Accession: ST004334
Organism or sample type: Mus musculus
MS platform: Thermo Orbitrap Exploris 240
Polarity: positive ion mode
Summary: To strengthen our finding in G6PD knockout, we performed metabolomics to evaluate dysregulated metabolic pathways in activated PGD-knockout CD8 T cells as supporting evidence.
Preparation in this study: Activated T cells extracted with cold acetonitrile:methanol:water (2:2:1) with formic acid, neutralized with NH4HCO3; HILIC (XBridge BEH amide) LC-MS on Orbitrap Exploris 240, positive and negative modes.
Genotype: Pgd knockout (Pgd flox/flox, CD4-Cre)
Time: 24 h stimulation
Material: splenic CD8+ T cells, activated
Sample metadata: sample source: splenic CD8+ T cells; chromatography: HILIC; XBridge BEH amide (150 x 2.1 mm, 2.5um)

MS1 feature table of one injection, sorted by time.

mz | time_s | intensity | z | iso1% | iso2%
221.897 | 89 | 3.6e5 | - | - | -
136.112 | 94 | 5.6e5 | - | - | -
371.352 | 108 | 3.6e5 | 1 | 22 | -
393.333 | 108 | 7.2e4 | - | - | -
389.362 | 109 | 2.0e5 | 1 | 21 | -
388.378 | 109 | 1.0e5 | 1 | 21 | -
491.292 | 110 | 1.4e5 | 1 | 29 | -
520.355 | 110 | 6.3e4 | - | - | -
486.346 | 111 | 4.2e5 | 1 | 22 | -
532.334 | 111 | 8.8e4 | 1 | 36 | -
458.314 | 111 | 5.5e4 | - | - | -
136.112 | 112 | 6.8e5 | - | - | -
566.303 | 112 | 3.4e5 | 1 | 27 | 7
260.081 | 112 | 7.0e4 | - | - | -
508.318 | 112 | 6.6e4 | 1 | 32 | -
475.297 | 112 | 6.3e4 | - | - | -
538.272 | 112 | 4.9e4 | - | - | -
504.279 | 112 | 4.4e4 | - | - | -
186.168 | 112 | 4.1e4 | - | - | -
505.349 | 112 | 3.9e4 | - | - | -
560.386 | 113 | 6.8e5 | 1 | 36 | 7
509.279 | 113 | 5.5e5 | 1 | 34 | 5
492.324 | 113 | 4.9e5 | 1 | 28 | 6
610.333 | 113 | 1.5e5 | 1 | 42 | -
345.231 | 113 | 1.4e5 | - | - | -
608.372 | 113 | 1.3e5 | 1 | 33 | -
210.898 | 113 | 1.3e5 | - | - | -
618.439 | 113 | 1.2e5 | 1 | 37 | -
212.897 | 113 | 1.2e5 | - | - | -
525.253 | 113 | 1.0e5 | 1 | 33 | -
201.159 | 113 | 8.4e4 | - | - | -
652.379 | 113 | 7.7e4 | 1 | 46 | -
602.397 | 113 | 7.0e4 | - | - | -
649.471 | 113 | 6.8e4 | 1 | 38 | -
583.330 | 113 | 6.5e4 | - | - | -
158.117 | 113 | 6.2e4 | - | - | -
227.658 | 113 | 6.0e4 | - | - | -
211.199 | 113 | 6.0e4 | - | - | -
505.303 | 113 | 6.0e4 | - | - | -
141.138 | 113 | 5.9e4 | - | - | -
625.413 | 113 | 4.9e4 | 1 | 37 | -
140.107 | 113 | 4.7e4 | - | - | -
633.475 | 113 | 4.4e4 | 1 | 44 | -
191.164 | 113 | 4.4e4 | - | - | -
156.149 | 113 | 4.3e4 | - | - | -
720.405 | 113 | 4.2e4 | - | - | -
518.340 | 113 | 4.2e4 | - | - | -
127.123 | 113 | 3.9e4 | - | - | -
634.434 | 113 | 3.8e4 | - | - | -
516.323 | 113 | 3.6e4 | - | - | -
575.396 | 113 | 3.4e4 | - | - | -
212.212 | 113 | 3.4e4 | - | - | -
590.245 | 113 | 3.4e4 | - | - | -
202.078 | 114 | 6.5e5 | - | - | -
487.297 | 114 | 5.6e5 | 1 | 29 | 5
576.382 | 114 | 4.6e5 | 1 | 34 | 6
603.403 | 114 | 3.8e5 | - | - | -
604.412 | 114 | 3.4e5 | 1 | 33 | 6
574.366 | 114 | 3.2e5 | 1 | 34 | -
643.424 | 114 | 2.0e5 | 1 | 41 | -
212.149 | 114 | 1.6e5 | - | - | -
990.614 | 114 | 1.5e5 | 1 | 61 | 24
484.331 | 114 | 1.3e5 | 1 | 29 | -
582.301 | 114 | 1.2e5 | 1 | 39 | -
590.408 | 114 | 1.2e5 | 1 | 34 | -
973.587 | 114 | 1.2e5 | 1 | 68 | -
167.154 | 114 | 1.1e5 | - | - | -
677.502 | 114 | 9.6e4 | 1 | 45 | -
662.466 | 114 | 9.5e4 | 1 | 42 | -
257.178 | 114 | 9.5e4 | - | - | -
644.455 | 114 | 8.9e4 | 1 | 41 | -
196.180 | 114 | 8.8e4 | - | - | -
135.101 | 114 | 7.1e4 | - | - | -
604.236 | 114 | 7.0e4 | - | - | -
386.363 | 114 | 6.2e4 | - | - | -
389.257 | 114 | 5.5e4 | - | - | -
304.175 | 114 | 5.1e4 | - | - | -
438.379 | 114 | 4.7e4 | - | - | -
126.082 | 114 | 4.4e4 | - | - | -
589.375 | 114 | 4.2e4 | 1 | 40 | -
193.143 | 114 | 3.4e4 | - | - | -
452.394 | 114 | 3.4e4 | - | - | -
301.205 | 115 | 2.3e5 | 1 | 8 | -
207.159 | 115 | 5.3e4 | - | - | -
332.070 | 115 | 5.0e4 | - | - | -
587.209 | 115 | 4.6e4 | - | - | -
309.160 | 115 | 4.2e4 | - | - | -
330.210 | 115 | 4.1e4 | - | - | -
189.057 | 115 | 3.7e4 | - | - | -
672.343 | 115 | 3.5e4 | - | - | -
317.151 | 116 | 1.3e5 | 1 | 19 | -
476.307 | 116 | 4.5e4 | - | - | -
884.543 | 118 | 4.7e4 | 1 | 51 | -
424.363 | 118 | 4.0e4 | - | - | -
888.575 | 119 | 4.7e4 | 1 | 56 | -
886.559 | 119 | 4.4e4 | 1 | 48 | -
860.544 | 119 | 3.6e4 | 1 | 55 | -
862.559 | 120 | 4.0e4 | - | - | -
195.118 | 121 | 5.3e4 | - | - | -
164.070 | 123 | 6.4e4 | - | - | -
